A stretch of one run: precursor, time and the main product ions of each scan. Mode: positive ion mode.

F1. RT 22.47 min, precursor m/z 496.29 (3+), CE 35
192.22 5
255.19 12
311.31 12
326.24 14
339.31 18
356.20 5
363.02 5
377.98 22
381.18 7
381.87 7
402.03 9
403.00 19
421.02 26
434.14 6
436.09 5
439.21 5
449.93 7
450.95 6
451.95 23
453.28 73
460.05 19
461.30 9
463.98 9
466.93 5
475.88 7
477.23 12
477.98 88
479.08 100

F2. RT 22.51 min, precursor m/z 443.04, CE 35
156.01 8
178.16 3
199.96 41
231.98 10
234.02 6
265.05 39
265.95 100
267.08 4
322.97 17
328.89 2
336.13 13
337.25 2
348.97 6
352.09 3
355.14 2
365.96 2
384.10 5
398.08 2
398.93 2
406.86 4
410.19 3
422.98 3
424.23 19
425.04 39
426.03 60
427.13 3
442.83 4

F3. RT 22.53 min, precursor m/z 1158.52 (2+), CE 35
448.32 7
509.25 11
647.36 6
787.41 6
805.34 10
906.01 16
906.65 17
937.05 6
1001.40 9
1010.39 15
1019.01 100
1019.61 83
1021.56 7
1022.65 7
1084.87 9
1094.36 12
1098.14 6
1098.79 16
1100.09 14
1122.21 5
1138.32 6
1139.80 26
1140.74 14
1270.91 6
1413.60 7
1510.63 54
1511.75 37
1652.80 6

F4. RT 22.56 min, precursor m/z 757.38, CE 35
496.67 2
513.34 100
610.90 2
621.07 7
624.87 3
625.62 4
642.20 2
642.95 29
644.19 2
660.33 3
661.13 4
663.01 3
663.81 3
664.76 2
684.24 2
695.72 2
710.89 3
713.09 6
715.43 2
718.83 2
720.97 21
731.81 2
736.70 8
737.94 7
738.86 38
739.64 19
740.61 2
747.57 3

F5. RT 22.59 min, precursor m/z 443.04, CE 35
155.95 5
178.08 4
200.05 34
232.01 10
234.11 4
264.91 32
265.98 100
266.98 3
323.06 14
334.04 4
336.10 12
348.19 3
348.97 3
367.02 2
384.19 2
397.16 2
398.90 4
400.01 2
406.95 3
407.94 2
409.85 4
424.30 14
425.07 28
426.07 49
427.08 3
442.86 3

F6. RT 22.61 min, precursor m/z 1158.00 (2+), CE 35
755.87 5
787.44 4
791.66 3
805.04 5
833.38 3
870.48 3
906.53 6
1001.13 3
1009.81 6
1010.58 8
1019.24 100
1066.45 6
1094.18 5
1095.77 5
1097.00 3
1098.49 13
1099.73 4
1140.16 14
1140.99 3
1269.61 4
1492.72 4
1510.60 44
1511.71 21
1581.67 4
1582.92 3
1668.53 5
1669.96 3
1740.91 4

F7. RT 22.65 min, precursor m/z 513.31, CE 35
155.01 9
175.14 32
254.99 7
268.11 32
311.13 37
326.29 10
338.47 9
339.26 41
356.13 13
357.30 4
365.99 4
381.25 6
399.08 6
416.22 7
418.88 6
426.64 5
451.30 6
453.30 24
468.28 6
474.98 5
477.12 5
478.14 7
479.25 24
492.98 5
494.35 13
495.20 80
496.29 100
497.54 4

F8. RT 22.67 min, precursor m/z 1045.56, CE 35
383.30 4
391.04 4
409.25 4
521.42 7
573.45 5
652.42 5
698.49 5
723.49 5
724.16 4
741.50 13
758.55 25
827.54 9
828.61 4
845.68 8
930.89 6
932.04 5
983.51 6
984.91 4
992.72 5
997.41 12
1001.55 40
1009.63 13
1010.52 10
1011.63 5
1015.65 43
1026.91 15
1027.62 100
1028.65 46

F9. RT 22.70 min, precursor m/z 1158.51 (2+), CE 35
756.24 4
805.37 7
835.26 3
905.88 5
906.62 4
1005.41 4
1010.14 17
1010.94 5
1019.16 100
1020.06 3
1044.10 5
1085.66 4
1088.81 4
1098.59 11
1099.51 7
1110.33 4
1124.31 3
1136.92 6
1140.08 13
1140.71 4
1356.37 7
1493.65 6
1510.64 39
1511.81 21
1581.77 6
1668.56 10
1669.90 3
1740.57 5

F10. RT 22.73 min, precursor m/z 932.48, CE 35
408.17 9
590.31 11
698.25 12
741.50 19
758.51 32
795.70 11
817.67 25
818.33 10
827.51 12
829.05 7
852.39 8
853.42 7
872.31 9
884.45 15
885.71 10
888.49 40
890.58 7
894.01 8
895.21 8
896.01 26
896.94 17
898.51 8
902.45 51
910.42 8
911.67 11
913.93 79
914.60 100
915.47 60

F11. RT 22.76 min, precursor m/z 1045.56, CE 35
359.19 4
391.17 6
408.23 3
480.27 4
489.37 4
503.26 4
521.26 7
539.34 4
590.45 4
634.28 6
652.27 4
698.67 4
741.31 10
758.54 19
827.57 7
828.56 4
845.59 9
932.62 3
980.62 4
983.56 5
997.70 12
1001.69 35
1009.51 14
1010.61 9
1015.62 44
1026.97 9
1027.64 100
1028.62 45

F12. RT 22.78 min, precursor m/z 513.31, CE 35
155.13 9
175.06 30
255.15 9
268.08 34
311.06 32
326.25 8
338.35 8
339.22 37
356.25 15
357.32 5
399.26 8
416.35 9
418.90 8
419.82 6
451.38 5
453.48 26
461.42 7
477.01 6
478.15 11
479.23 20
489.64 9
494.12 8
495.22 100
496.36 94
497.51 9
498.44 7
503.67 11
504.45 18

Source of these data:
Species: Homo sapiens
MS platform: Thermo LTQ XL
Study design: In-gel proteomic characterization of pooled exercise-induced sweat to deepen coverage of the sweat protein content. Pooled sweat was separated on two SDS-PAGE gels with different loading (peptide-based vs protein-based), and gel slices were analysed.
Run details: material: sweat; treatment: exercise on treadmill; fraction: gel slice 7; method: gel loaded with 175ug_Peptide; chromatography: Reversed phase; Easy-Spray PepMap 50µm x 150µm, 100Å, 2µm
Study: The in-gel proteomic characterization of exercise-induced sweat - (part III)
Accession: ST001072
